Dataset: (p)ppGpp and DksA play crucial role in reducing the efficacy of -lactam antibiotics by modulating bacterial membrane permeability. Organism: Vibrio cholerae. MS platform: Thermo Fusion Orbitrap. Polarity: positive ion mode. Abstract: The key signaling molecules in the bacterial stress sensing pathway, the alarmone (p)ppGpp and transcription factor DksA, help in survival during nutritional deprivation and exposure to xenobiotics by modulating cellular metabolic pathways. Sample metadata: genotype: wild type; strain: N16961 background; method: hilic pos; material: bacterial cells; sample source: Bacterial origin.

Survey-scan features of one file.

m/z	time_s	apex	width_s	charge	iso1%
150.113	188	7.3e4	7	-	-
290.171	188	5.8e4	7	-	-
190.107	188	5.3e4	7	-	-
263.139	188	5.2e4	7	-	-
345.213	188	5.1e4	7	-	-
274.176	188	3.7e4	7	-	-
291.228	188	3.5e4	7	-	-
170.104	188	3.5e4	16	-	-
171.028	188	3.2e4	18	-	-
320.295	188	2.1e4	7	-	-
342.264	188	1.9e4	44	-	-
429.271	188	1.4e4	7	-	-
381.217	188	8.3e3	69	-	-
320.288	188	7.7e3	49	-	-
69.045	188	7.5e3	12	-	-
314.217	188	7.3e3	23	-	-
144.138	188	7.2e3	34	-	-
312.132	188	7.0e3	11	-	-
297.905	190	9.0e4	7	-	-
203.139	190	7.2e4	7	-	-
320.182	190	6.1e4	7	-	-
254.967	190	5.8e4	11	-	-
224.091	190	5.7e4	12	-	-
214.253	190	5.6e4	7	-	-
113.048	190	5.6e4	14	-	-
246.145	190	4.9e4	5	-	-
299.902	190	4.1e4	7	-	-
95.024	190	3.5e4	19	-	-
260.161	190	3.0e4	7	-	-
300.192	190	2.9e4	9	-	-
490.265	190	2.2e4	152	-	-
314.111	190	2.1e4	7	-	-
460.277	190	2.0e4	7	-	-
238.993	190	1.6e4	9	-	-
203.223	190	1.5e4	14	-	-
663.454	190	1.4e4	62	-	-
534.291	190	1.3e4	136	-	-
97.040	190	1.2e4	12	-	-
256.965	190	1.2e4	7	-	-
130.086	190	7.7e3	49	-	-
251.981	190	7.6e3	28	-	-
300.202	190	6.8e3	16	-	-
276.155	192	6.2e4	7	-	-
261.050	192	2.6e4	11	-	-
231.134	192	1.8e4	7	-	-
485.258	192	1.7e4	140	-	-
260.186	192	1.5e4	21	-	-
284.295	192	1.1e4	28	-	-
355.918	192	9.3e3	7	-	-
111.981	192	9.3e3	11	-	-
171.988	192	9.2e3	12	-	-
151.003	192	8.5e3	12	-	-
334.303	192	8.4e3	65	-	-
122.096	192	6.2e3	12	-	-
759.222	192	6.1e3	30	-	-
134.033	193	6.5e4	18	-	-
192.175	193	5.0e4	7	-	-
187.962	193	3.0e4	16	-	-
339.141	193	2.1e4	9	-	-
328.899	193	1.8e4	12	-	-
818.359	193	1.4e4	140	-	-
245.076	193	1.3e4	9	-	-
314.207	193	1.2e4	16	-	-
176.875	193	1.2e4	42	-	-
255.243	193	1.0e4	53	-	-
448.254	193	9.6e3	62	-	-
286.238	193	9.2e3	9	-	-
293.243	193	8.1e3	12	-	-
240.866	193	7.3e3	16	-	-
153.127	193	7.2e3	35	-	-
721.507	193	6.9e3	11	-	-
287.780	195	3.8e4	18	-	-
271.806	195	1.6e4	28	-	-
215.845	195	1.3e4	53	-	-
273.803	195	1.2e4	19	-	-
562.483	195	1.1e4	11	-	-
511.575	195	1.1e4	11	-	-
908.384	195	1.0e4	9	-	-
857.575	195	9.8e3	11	-	-
79.029	195	8.1e3	58	-	-
905.426	195	6.9e3	9	-	-
314.799	195	6.8e3	28	-	-
194.855	195	6.3e3	21	-	-
74.060	197	4.5e4	12	-	-
396.647	197	3.2e4	19	-	-
289.777	197	3.1e4	18	-	-
488.550	197	1.9e4	19	-	-
75.100	197	1.7e4	154	-	-
840.640	197	1.5e4	18	-	-
864.528	197	1.4e4	14	-	-
421.668	197	1.4e4	14	-	-
560.486	197	1.4e4	9	-	-
495.601	197	1.2e4	19	-	-
380.673	197	1.2e4	12	-	-
497.598	197	1.1e4	12	-	-
882.499	197	1.1e4	18	-	-
297.217	197	1.1e4	77	-	-
841.602	197	1.0e4	9	-	-
822.669	197	9.9e3	11	-	-
419.671	197	9.9e3	11	-	-
